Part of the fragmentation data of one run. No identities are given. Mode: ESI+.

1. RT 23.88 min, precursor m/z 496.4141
(104.106,1000); (124.998,73); (133.084,197); (177.109,36); (184.071,344)

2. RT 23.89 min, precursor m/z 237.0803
(116.967,774); (134.977,103); (195.033,1000); (237.081,65)

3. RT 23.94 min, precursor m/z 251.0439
(95.100,39); (117.097,95); (123.131,155); (125.082,36); (133.101,40); (137.119,48); (141.130,48); (151.116,51); (155.061,43); (161.045,31); (163.176,143); (169.186,53); (175.118,225); (191.197,137); (193.147,171); (195.218,39); (205.246,64); (209.176,39); (215.133,87); (232.089,52); (233.254,1000); (234.242,86)

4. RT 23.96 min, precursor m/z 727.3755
(628.650,41); (666.392,31); (667.539,133); (669.283,1000); (708.556,31); (709.579,103)

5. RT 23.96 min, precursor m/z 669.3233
(181.024,180); (227.044,31); (245.091,75); (283.106,119); (313.116,304); (369.178,1000); (383.194,34); (501.137,40); (557.198,549); (613.260,907); (669.322,413)

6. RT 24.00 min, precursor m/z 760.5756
(184.009,1000); (281.089,91); (503.117,43); (504.172,35); (547.412,47); (575.496,115); (675.340,75); (677.340,60); (700.395,36); (742.450,168); (743.512,157)

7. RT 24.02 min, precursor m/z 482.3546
(104.068,512); (254.104,39); (283.200,42); (320.291,45); (341.325,433); (396.693,56); (397.406,32); (421.476,78); (422.262,37); (423.374,63); (425.973,43); (427.255,39); (436.365,42); (437.481,38); (446.264,79); (447.453,53); (451.351,60); (464.282,1000); (465.412,492); (473.713,64)

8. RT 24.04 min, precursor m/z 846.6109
(184.020,98); (353.224,49); (394.117,37); (496.375,38); (499.235,80); (502.402,37); (507.394,38); (533.391,39); (562.136,86); (661.539,1000); (662.198,46); (724.613,37); (726.344,64); (759.582,76); (761.203,62); (787.849,141); (801.629,124); (802.464,44); (810.979,52); (828.646,306); (829.591,127); (831.894,52)

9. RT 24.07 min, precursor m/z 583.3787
(219.171,1000); (337.020,75); (338.023,95); (339.025,99); (393.081,57); (394.085,152); (395.086,156); (470.114,73); (471.116,117); (526.176,157); (527.179,693)

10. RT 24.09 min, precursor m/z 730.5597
(97.100,55); (111.116,39); (117.090,129); (131.069,49); (133.084,1000); (177.110,261); (184.071,386); (330.956,145); (339.285,51); (390.029,111)

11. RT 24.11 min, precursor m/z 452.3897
(97.100,46); (133.084,695); (151.095,52); (177.110,127); (195.118,41); (239.146,218); (258.275,134); (280.296,1000); (298.306,391); (378.271,83); (434.297,219); (435.359,56)

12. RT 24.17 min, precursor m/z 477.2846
(301.258,270); (305.376,85); (341.398,131); (357.237,499); (360.090,96); (370.763,94); (373.186,230); (374.236,108); (377.274,85); (403.316,294); (417.356,170); (419.156,288); (419.940,107); (421.091,214); (427.761,93); (432.260,148); (433.365,103); (449.380,127); (458.318,164); (459.347,1000); (460.397,957); (468.210,118)

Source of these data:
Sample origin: Homo sapiens
Instrument: LTQ Orbitrap Velos
This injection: extract: MPLEx chloroform/methanol, organic phase (lipids); method: lipidomics LC-MS/MS, positive mode, C18 column, LTQ Orbitrap Velos; treatment: mock infection; time: 7 h; material: cultured lung cells, lipid extract; strain: Calu-3
Dataset: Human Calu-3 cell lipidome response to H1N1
